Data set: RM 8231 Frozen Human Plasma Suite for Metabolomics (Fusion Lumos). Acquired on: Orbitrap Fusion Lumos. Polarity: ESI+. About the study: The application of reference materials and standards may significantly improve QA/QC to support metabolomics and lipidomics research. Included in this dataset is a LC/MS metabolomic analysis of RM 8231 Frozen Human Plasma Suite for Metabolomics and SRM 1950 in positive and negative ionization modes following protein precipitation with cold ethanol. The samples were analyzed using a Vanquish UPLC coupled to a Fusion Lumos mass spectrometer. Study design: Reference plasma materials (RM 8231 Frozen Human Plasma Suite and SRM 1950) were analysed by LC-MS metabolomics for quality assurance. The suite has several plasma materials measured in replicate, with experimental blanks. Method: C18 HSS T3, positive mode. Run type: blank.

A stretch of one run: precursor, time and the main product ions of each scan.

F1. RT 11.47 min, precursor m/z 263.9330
strong (>30%): 84.9589
medium (5-30%): 56.9643 95.0845 102.9695 158.9269 176.9375 190.9887 235.9737
weak (<5%): 148.1469

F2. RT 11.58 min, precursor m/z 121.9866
strong (>30%): 57.9343
medium (5-30%): 56.9643 59.9399 107.9707

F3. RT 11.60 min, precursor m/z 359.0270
strong (>30%): 73.0460 91.0563 344.9741 359.0247
medium (5-30%): 313.2030 324.9847 326.9655 341.0168 342.9944

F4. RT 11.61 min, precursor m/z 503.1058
strong (>30%): 73.0461 91.0565 107.9659 149.0438 167.0542 168.0551 299.0602 300.0609 345.9753
medium (5-30%): 416.0352

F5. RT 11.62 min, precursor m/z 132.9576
strong (>30%): 105.0025 119.0182 123.0131
medium (5-30%): 59.9297 68.9816 72.9365 86.9921 104.9071 105.0691 109.0338

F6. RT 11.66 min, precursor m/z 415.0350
strong (>30%): 73.0460 91.0563 344.9744
medium (5-30%): 107.9656 326.9647 415.0343
weak (<5%): 80.9470

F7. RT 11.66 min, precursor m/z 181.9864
strong (>30%): 55.9339 84.9589 85.9623
medium (5-30%): 56.9643 90.9468 102.9693 121.9924 136.0081 150.0254 154.0186

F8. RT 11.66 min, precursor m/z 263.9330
strong (>30%): 84.9589
medium (5-30%): 102.9695 130.9318 158.9267 176.9375 190.9879 205.9344 235.9715

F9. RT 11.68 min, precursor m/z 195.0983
strong (>30%): 55.9339 91.9547 119.9494
medium (5-30%): 72.9365 73.9443 90.9469 103.9546 118.9418 149.9600 167.9705

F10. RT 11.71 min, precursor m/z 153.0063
strong (>30%): 56.9643 70.9798 84.9589 88.9518
medium (5-30%): 60.9571 88.9901 104.9473 106.9624 107.0004 111.0223

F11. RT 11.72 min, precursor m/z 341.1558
strong (>30%): 73.0461 91.0565
medium (5-30%): 57.0693 324.9850
weak (<5%): 71.0847

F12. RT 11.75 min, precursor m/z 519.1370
strong (>30%): 167.0546 299.0601
medium (5-30%): 73.0464 91.0568 149.0441 239.0933 281.0497 344.9742 359.0264 415.0340

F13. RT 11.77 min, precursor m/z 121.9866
strong (>30%): 57.9343
medium (5-30%): 56.9643 59.9399 107.9706
weak (<5%): 79.0535

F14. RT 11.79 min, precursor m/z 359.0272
strong (>30%): 73.0460 91.0563 344.9743 359.0250
medium (5-30%): 324.9848 326.9652 342.9944
weak (<5%): 313.2026

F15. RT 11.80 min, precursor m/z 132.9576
strong (>30%): 68.9815 86.9919 105.0023
medium (5-30%): 56.9417 72.9364 91.0232 104.9070 105.0690 119.0180 123.0128

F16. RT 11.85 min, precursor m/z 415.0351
strong (>30%): 73.0460 91.0564 344.9745
medium (5-30%): 80.9469 105.0720 107.9657 326.9658 415.0346

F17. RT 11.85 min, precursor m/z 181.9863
strong (>30%): 55.9339 84.9589 85.9623 90.9469
medium (5-30%): 91.9546 102.9693 121.9924 136.0081 150.0255 164.0412

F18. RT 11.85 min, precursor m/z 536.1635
strong (>30%): 107.9658 167.0546 299.0602
medium (5-30%): 73.0461 91.0567 149.0437 281.0497 344.9734 359.0268 415.0355

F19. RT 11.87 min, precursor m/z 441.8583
strong (>30%): 107.9659
medium (5-30%): 315.1548
weak (<5%): 391.8020

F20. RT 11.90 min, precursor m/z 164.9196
strong (>30%): 56.9417 68.9815 86.9920 104.9625 105.0024 119.0180
medium (5-30%): 72.9365 90.9469 123.0129 137.0285

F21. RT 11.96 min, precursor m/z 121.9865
strong (>30%): 57.9343
medium (5-30%): 59.9400 107.9706
weak (<5%): 56.9643 79.0535

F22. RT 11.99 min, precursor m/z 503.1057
strong (>30%): 149.0440 167.0544 299.0600 344.9742
medium (5-30%): 73.0463 91.0568 239.0935 281.0502 359.0266 415.0338

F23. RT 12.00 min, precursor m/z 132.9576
strong (>30%): 68.9815 86.9920 105.0024
medium (5-30%): 56.9417 59.9297 72.9364 91.0232 105.0690 119.0180 123.0129

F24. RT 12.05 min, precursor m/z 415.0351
strong (>30%): 73.0460 91.0564 344.9745
medium (5-30%): 80.9469 107.9657 255.1180 326.9649 415.0340

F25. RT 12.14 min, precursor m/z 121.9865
strong (>30%): 57.9343
medium (5-30%): 59.9400 79.0534 107.9707
weak (<5%): 107.0722

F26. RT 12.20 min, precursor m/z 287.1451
strong (>30%): 287.1453
medium (5-30%): 69.0442 107.9658 215.1242

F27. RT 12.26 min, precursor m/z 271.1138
strong (>30%): 55.0538 57.0696 69.0695 81.0688 95.0846 119.0848 123.0410 229.0004 243.0162 257.0319

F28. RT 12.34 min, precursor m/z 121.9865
strong (>30%): 57.9343
medium (5-30%): 59.9399 79.0535 107.0482 107.9707
weak (<5%): 95.0483 107.0721

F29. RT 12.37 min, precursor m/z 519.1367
strong (>30%): 167.0542 299.0604
medium (5-30%): 73.0461 91.0565 149.0437 239.0937 281.0502 344.9753 359.0281 415.0351

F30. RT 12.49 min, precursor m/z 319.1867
strong (>30%): 319.1876
medium (5-30%): 55.0537 81.0691 95.0844 98.9832 109.1000 123.0800 147.0429 175.1101 261.1437

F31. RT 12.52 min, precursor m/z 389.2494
strong (>30%): 58.9687 84.9897 91.0567 123.0807 136.0830 150.0185 246.1517 260.1486 310.0494 383.1912

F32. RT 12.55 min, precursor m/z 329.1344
strong (>30%): 98.9834
medium (5-30%): 297.0448 329.1332

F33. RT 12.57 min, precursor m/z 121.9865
strong (>30%): 57.9343
medium (5-30%): 107.9707
weak (<5%): 79.0535

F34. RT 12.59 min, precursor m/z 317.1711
strong (>30%): 317.1719
weak (<5%): 81.0692 93.0690 95.0849 107.0847 121.0639 121.1002 163.1118 228.9999 247.0113

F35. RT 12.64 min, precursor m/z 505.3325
strong (>30%): 505.3298
medium (5-30%): 73.0462 91.0566 149.0437 167.0542 239.0938 299.0600 301.0575 417.0320
weak (<5%): 346.9706

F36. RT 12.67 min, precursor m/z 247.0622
strong (>30%): 229.0005 247.0625
medium (5-30%): 111.0434 112.0467 197.0108 210.9900 213.0056 214.9849 235.0263 237.0420

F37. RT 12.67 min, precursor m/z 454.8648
strong (>30%): 50.0298 57.0695 69.0692 95.0849 109.1011 210.1842 211.1876 315.1559 454.8674
medium (5-30%): 263.9965

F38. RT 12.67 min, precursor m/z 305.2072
strong (>30%): 305.2078
medium (5-30%): 60.0802 69.0692 95.0846 107.0850 109.1004 119.0844 123.0795 203.0690 231.0635

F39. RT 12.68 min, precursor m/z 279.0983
strong (>30%): 176.0695
medium (5-30%): 229.0002 247.0622 261.0776
weak (<5%): 143.0355 167.0845

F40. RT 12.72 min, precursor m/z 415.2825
strong (>30%): 73.0461 91.0566 344.9747
medium (5-30%): 105.0721 119.0846 326.9662 345.0185 345.9754 389.8684 397.2743

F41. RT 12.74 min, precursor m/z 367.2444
strong (>30%): 367.2441
medium (5-30%): 55.0538 57.0694 69.0693 81.0692 83.0847 107.0852 123.0793 145.1007 335.2201

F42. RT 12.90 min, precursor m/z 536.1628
strong (>30%): 167.0541 299.0602
medium (5-30%): 73.0460 91.0564 149.0436 239.0930 281.0494 344.9749 359.0271 415.0341

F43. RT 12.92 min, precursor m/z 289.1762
strong (>30%): 57.0694 68.8996 242.2467 260.0351 275.0593
medium (5-30%): 140.0539

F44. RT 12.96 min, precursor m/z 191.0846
strong (>30%): 191.0843
medium (5-30%): 165.0688 189.0688

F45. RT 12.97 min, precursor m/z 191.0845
strong (>30%): 51.9395 191.0805
medium (5-30%): 69.9498 83.9655 132.9579 146.9732 163.9762 166.0719 177.9914 181.9866

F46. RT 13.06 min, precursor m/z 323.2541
strong (>30%): 62.9811 103.9834
medium (5-30%): 157.0610 238.0565 323.2497
weak (<5%): 57.0695 295.1569

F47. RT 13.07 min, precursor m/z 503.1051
strong (>30%): 73.0462 149.0438 167.0544 299.0604 344.9749
medium (5-30%): 89.0589 91.0566 239.0932 359.0272 415.0363

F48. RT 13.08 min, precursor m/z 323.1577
strong (>30%): 323.1576
medium (5-30%): 62.9810 103.9834
weak (<5%): 69.0692 111.1158 171.0769 237.0483 295.1565

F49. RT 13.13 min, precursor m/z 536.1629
strong (>30%): 167.0541 299.0601
medium (5-30%): 73.0460 91.0565 149.0437 239.0941 281.0505 344.9740 359.0273 415.0343

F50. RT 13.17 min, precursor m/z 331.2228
strong (>30%): 331.2201
medium (5-30%): 285.1736 303.1845 317.1989
weak (<5%): 56.9646 64.9770 71.0853 188.1150 303.0698 321.1960

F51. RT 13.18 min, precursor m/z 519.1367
strong (>30%): 167.0543 299.0602 344.9753
medium (5-30%): 73.0462 91.0566 149.0436 239.0940 281.0492 283.0294 415.0334

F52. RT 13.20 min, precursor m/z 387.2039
strong (>30%): 285.1725 303.1829
medium (5-30%): 56.9645 73.0461 91.0565 131.0005 267.1630 285.0085 355.0681
weak (<5%): 112.9901

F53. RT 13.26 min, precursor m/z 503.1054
strong (>30%): 73.0462 91.0566 149.0439 167.0544 299.0603 344.9750
medium (5-30%): 239.0937 281.0492 359.0287 415.0364

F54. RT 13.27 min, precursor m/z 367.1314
strong (>30%): 197.0585 198.0620
medium (5-30%): 142.0725
weak (<5%): 141.0691

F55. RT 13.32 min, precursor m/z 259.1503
strong (>30%): 185.0284 215.0389 259.1502
medium (5-30%): 84.9589 171.0130 201.0231 230.9556 245.0499
weak (<5%): 105.0687 231.0338

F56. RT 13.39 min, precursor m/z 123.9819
strong (>30%): 59.9297
medium (5-30%): 59.9399 83.0595 96.0434 109.9661
weak (<5%): 80.0487 81.0520 112.0383

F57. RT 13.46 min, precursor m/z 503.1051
strong (>30%): 149.0438 167.0542 299.0604
medium (5-30%): 73.0461 91.0566 239.0937 281.0499 344.9755 359.0272 415.0340

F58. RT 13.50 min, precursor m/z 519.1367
strong (>30%): 167.0544 299.0603
medium (5-30%): 73.0461 91.0565 149.0439 239.0933 281.0507 344.9749 359.0249 415.0362

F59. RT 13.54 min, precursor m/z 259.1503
strong (>30%): 185.0283 215.0388 259.1501
medium (5-30%): 84.9589 95.0850 171.0128 201.0233 215.0150 230.9544 245.0491

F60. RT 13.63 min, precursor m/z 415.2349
strong (>30%): 314.2068 332.2172
medium (5-30%): 73.0460 91.0564 178.0183 295.1938 296.1969 313.2033 331.2139 345.9759

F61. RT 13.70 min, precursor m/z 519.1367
strong (>30%): 167.0543 299.0604
medium (5-30%): 73.0461 91.0565 149.0438 239.0936 281.0518 283.0284 344.9751 359.0256

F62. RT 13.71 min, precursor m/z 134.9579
strong (>30%): 56.9643 70.9797 88.9900
medium (5-30%): 58.9421 79.0535 84.9589 95.0483 107.0001
weak (<5%): 57.9343 104.9472

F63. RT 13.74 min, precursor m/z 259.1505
strong (>30%): 185.0284 215.0389 259.1502
medium (5-30%): 84.9589 171.0127 201.0231 230.9558 245.0489
weak (<5%): 55.0539 57.0695

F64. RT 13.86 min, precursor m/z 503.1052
strong (>30%): 149.0437 167.0541 299.0602
medium (5-30%): 73.0461 91.0565 239.0935 281.0498 344.9752 359.0270 415.0345

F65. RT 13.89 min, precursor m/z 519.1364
strong (>30%): 167.0541 299.0601
medium (5-30%): 73.0461 91.0564 149.0436 239.0939 281.0506 344.9743 359.0264 415.0349

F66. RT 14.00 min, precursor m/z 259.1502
strong (>30%): 185.0284 215.0388 259.1501
medium (5-30%): 84.9590 171.0128 201.0233 230.9560 245.0491

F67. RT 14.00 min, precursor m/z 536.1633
strong (>30%): 167.0541 299.0599
medium (5-30%): 73.0460 91.0564 149.0436 239.0931 281.0505 344.9743 359.0262 415.0338

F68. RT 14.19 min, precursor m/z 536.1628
strong (>30%): 167.0540 299.0600
medium (5-30%): 73.0460 91.0564 149.0435 239.0933 281.0502 344.9754 359.0273 415.0349

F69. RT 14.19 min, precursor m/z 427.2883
strong (>30%): 161.0286
medium (5-30%): 133.0337 361.2794 427.2879
weak (<5%): 179.0391

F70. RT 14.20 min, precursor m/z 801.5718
strong (>30%): 323.2247 341.2345
medium (5-30%): 355.2502 359.2456 397.2609 415.2706 443.2657

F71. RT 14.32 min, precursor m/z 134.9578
strong (>30%): 56.9643 70.9797 88.9900
medium (5-30%): 58.9421 79.0535 107.0002
weak (<5%): 75.9446 84.9589 95.0484 121.0156

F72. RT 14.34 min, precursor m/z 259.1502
strong (>30%): 185.0284 215.0389 259.1501
medium (5-30%): 84.9589 171.0128 201.0232 212.9454 230.9551 245.0493

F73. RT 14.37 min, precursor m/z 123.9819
strong (>30%): 59.9297
medium (5-30%): 59.9399 83.0596 96.0436 109.9661
weak (<5%): 112.0382

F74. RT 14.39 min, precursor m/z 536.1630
strong (>30%): 167.0541 299.0601
medium (5-30%): 73.0460 91.0564 149.0437 239.0937 281.0495 344.9747 359.0281 415.0356

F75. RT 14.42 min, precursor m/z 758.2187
strong (>30%): 73.0461 91.0565 167.0543 239.0938 299.0602 359.0269
medium (5-30%): 149.0438 225.0418 355.0700 415.0341

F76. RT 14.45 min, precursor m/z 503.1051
strong (>30%): 149.0437 167.0541 299.0602
medium (5-30%): 73.0461 91.0564 239.0935 251.0456 344.9746 359.0279 415.0352

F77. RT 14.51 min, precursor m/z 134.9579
strong (>30%): 56.9643 70.9798 88.9901
medium (5-30%): 58.9421 95.0483 107.0002
weak (<5%): 57.9343 61.9273 79.0535

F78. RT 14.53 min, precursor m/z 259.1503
strong (>30%): 84.9590 185.0285 215.0389 259.1504
medium (5-30%): 155.0178 171.0126 201.0235 230.9544 245.0492
weak (<5%): 212.9450

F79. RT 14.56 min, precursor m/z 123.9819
strong (>30%): 59.9297
medium (5-30%): 59.9399 83.0596 96.0436 109.9661

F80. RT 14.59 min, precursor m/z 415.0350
strong (>30%): 73.0459 91.0563 344.9750
medium (5-30%): 326.9652 415.0354
weak (<5%): 105.0718

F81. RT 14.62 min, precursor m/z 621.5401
strong (>30%): 621.5394
medium (5-30%): 81.0694 95.0850 310.3085 337.3587 338.3406
weak (<5%): 287.1367

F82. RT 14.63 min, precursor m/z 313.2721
strong (>30%): 283.0290 299.0602
medium (5-30%): 57.0693 73.0461 266.9976 281.0503 300.0610
weak (<5%): 71.0848 91.0564 313.2722

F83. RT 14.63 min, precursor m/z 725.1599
strong (>30%): 73.0461 91.0566 149.0437 167.0542 225.0417 239.0936 299.0602 359.0269
medium (5-30%): 344.9743 355.0688

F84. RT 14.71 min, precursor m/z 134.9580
strong (>30%): 56.9643 70.9797 88.9900
medium (5-30%): 58.9421 79.0535 95.0483 107.0001

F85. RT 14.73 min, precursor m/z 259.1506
strong (>30%): 185.0284 215.0390 259.1505
medium (5-30%): 84.9588 171.0129 201.0234 212.9449 245.0493
weak (<5%): 167.0177 230.9557

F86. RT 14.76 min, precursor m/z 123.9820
strong (>30%): 59.9297
medium (5-30%): 59.9399 83.0595 96.0434 109.9660
weak (<5%): 112.0383

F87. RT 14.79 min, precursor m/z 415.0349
strong (>30%): 73.0460 91.0564 344.9745
medium (5-30%): 326.9656 415.0347
weak (<5%): 105.0718

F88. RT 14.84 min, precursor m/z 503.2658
strong (>30%): 73.0464 91.0568 149.0442 167.0547 299.0606 344.9752
medium (5-30%): 239.0941 349.1307 367.1417 415.0353

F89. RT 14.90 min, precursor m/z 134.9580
strong (>30%): 56.9643 70.9797 88.9900
medium (5-30%): 58.9421 95.0483 107.0002
weak (<5%): 57.9343 79.0535

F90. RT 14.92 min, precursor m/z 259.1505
strong (>30%): 185.0284 215.0388 259.1503
medium (5-30%): 84.9589 171.0128 201.0231 212.9452 230.9562 245.0497
weak (<5%): 119.0846

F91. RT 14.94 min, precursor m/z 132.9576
strong (>30%): 68.9815 86.9919 105.0023
medium (5-30%): 56.9417 59.9297 101.0075 105.0690 118.9664 119.0180 123.0128

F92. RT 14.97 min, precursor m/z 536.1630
strong (>30%): 299.0602
medium (5-30%): 73.0461 91.0564 149.0439 167.0541 281.0509 344.9755 350.1338 359.0250 415.0345

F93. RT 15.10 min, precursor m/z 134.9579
strong (>30%): 56.9642 70.9796 88.9899
medium (5-30%): 58.9420 95.0482 107.0000
weak (<5%): 57.9342 79.0534

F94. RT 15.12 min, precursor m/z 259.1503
strong (>30%): 185.0284 215.0390 259.1504
medium (5-30%): 84.9589 171.0126 201.0231 212.9455 231.0352 245.0495
weak (<5%): 230.9562

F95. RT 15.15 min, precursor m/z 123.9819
strong (>30%): 59.9297
medium (5-30%): 59.9399 83.0596 96.0436 109.9661
weak (<5%): 80.0487 112.0383

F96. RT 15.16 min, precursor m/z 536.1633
strong (>30%): 167.0540 299.0599
medium (5-30%): 73.0460 91.0563 149.0437 239.0933 281.0497 344.9745 359.0266 415.0344

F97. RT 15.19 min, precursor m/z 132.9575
strong (>30%): 68.9815 86.9919 105.0024
medium (5-30%): 56.9417 59.9297 101.0075 105.0690 118.9664 119.0180 123.0129

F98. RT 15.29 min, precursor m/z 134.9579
strong (>30%): 56.9643 70.9797 88.9900
medium (5-30%): 58.9421 95.0482 107.0001
weak (<5%): 57.9343

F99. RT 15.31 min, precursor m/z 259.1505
strong (>30%): 84.9594 185.0294 215.0401 259.1516
medium (5-30%): 153.0035 171.0138 201.0244 212.9464 230.9562 245.0507

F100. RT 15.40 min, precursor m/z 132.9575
strong (>30%): 68.9815 86.9919 105.0023
medium (5-30%): 56.9417 59.9297 101.0075 105.0689 118.9664 119.0180 123.0128

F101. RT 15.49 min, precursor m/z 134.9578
strong (>30%): 56.9643 70.9797 88.9900
medium (5-30%): 58.9421 107.0002
weak (<5%): 95.0483

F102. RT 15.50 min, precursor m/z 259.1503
strong (>30%): 185.0286 215.0390 259.1505
medium (5-30%): 84.9588 171.0126 201.0232 212.9453 230.9565 245.0496
weak (<5%): 167.0187

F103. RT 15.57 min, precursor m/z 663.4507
strong (>30%): 383.1389 439.2008 495.2633 551.3260
medium (5-30%): 57.0694 327.0762 607.3872
weak (<5%): 72.9090 136.0610 485.2373

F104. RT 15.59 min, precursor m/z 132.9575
strong (>30%): 68.9815 86.9919 105.0024
medium (5-30%): 56.9417 59.9297 101.0075 105.0690 118.9664 119.0180 123.0129

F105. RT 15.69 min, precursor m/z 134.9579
strong (>30%): 56.9643 70.9797 88.9901
medium (5-30%): 58.9421 107.0002
weak (<5%): 84.9589 95.0483

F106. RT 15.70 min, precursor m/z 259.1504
strong (>30%): 185.0283 215.0388 259.1501
medium (5-30%): 84.9589 171.0128 183.0122 201.0230 212.9450 230.9553 245.0495

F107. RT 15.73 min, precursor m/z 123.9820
strong (>30%): 59.9297
medium (5-30%): 59.9399 83.0596 96.0435 109.9661
weak (<5%): 112.0384

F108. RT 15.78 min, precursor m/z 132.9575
strong (>30%): 68.9815 86.9919 105.0022
medium (5-30%): 56.9417 59.9297 101.0074 105.0688 118.9663 119.0178 123.0127

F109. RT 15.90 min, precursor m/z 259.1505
strong (>30%): 84.9589 185.0285 215.0389 259.1502
medium (5-30%): 171.0130 201.0233 212.9456 230.9558 231.0336 245.0488

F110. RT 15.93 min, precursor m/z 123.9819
strong (>30%): 59.9297
medium (5-30%): 59.9399 83.0595 96.0435 109.9661

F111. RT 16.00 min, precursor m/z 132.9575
strong (>30%): 68.9815 86.9919 105.0024
medium (5-30%): 56.9417 59.9297 101.0075 105.0690 118.9664 119.0180 123.0129

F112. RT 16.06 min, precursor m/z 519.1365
strong (>30%): 167.0540 299.0603
medium (5-30%): 73.0462 91.0565 149.0441 281.0510 283.0289 344.9750 359.0266 415.0354

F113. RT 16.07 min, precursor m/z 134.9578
strong (>30%): 56.9643 70.9797 88.9901
medium (5-30%): 58.9421 107.0002

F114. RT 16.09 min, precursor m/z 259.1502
strong (>30%): 84.9589 185.0283 215.0387 259.1500
medium (5-30%): 105.0690 171.0125 201.0231 212.9453 230.9550 245.0491

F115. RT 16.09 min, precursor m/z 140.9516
strong (>30%): 113.0179
medium (5-30%): 80.9919 95.0075 97.0067 99.0023 111.0223 127.0335
weak (<5%): 60.9859 78.9962

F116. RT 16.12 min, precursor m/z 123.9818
strong (>30%): 59.9296
medium (5-30%): 59.9398 83.0595 96.0434 109.9660

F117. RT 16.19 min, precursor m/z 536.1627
strong (>30%): 299.0601
medium (5-30%): 73.0460 91.0564 149.0436 167.0542 239.0929 281.0494 344.9747 359.0271 415.0350

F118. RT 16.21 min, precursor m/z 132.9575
strong (>30%): 68.9816 86.9920 105.0024
medium (5-30%): 56.9417 59.9297 101.0075 105.0691 118.9665 119.0180 123.0129
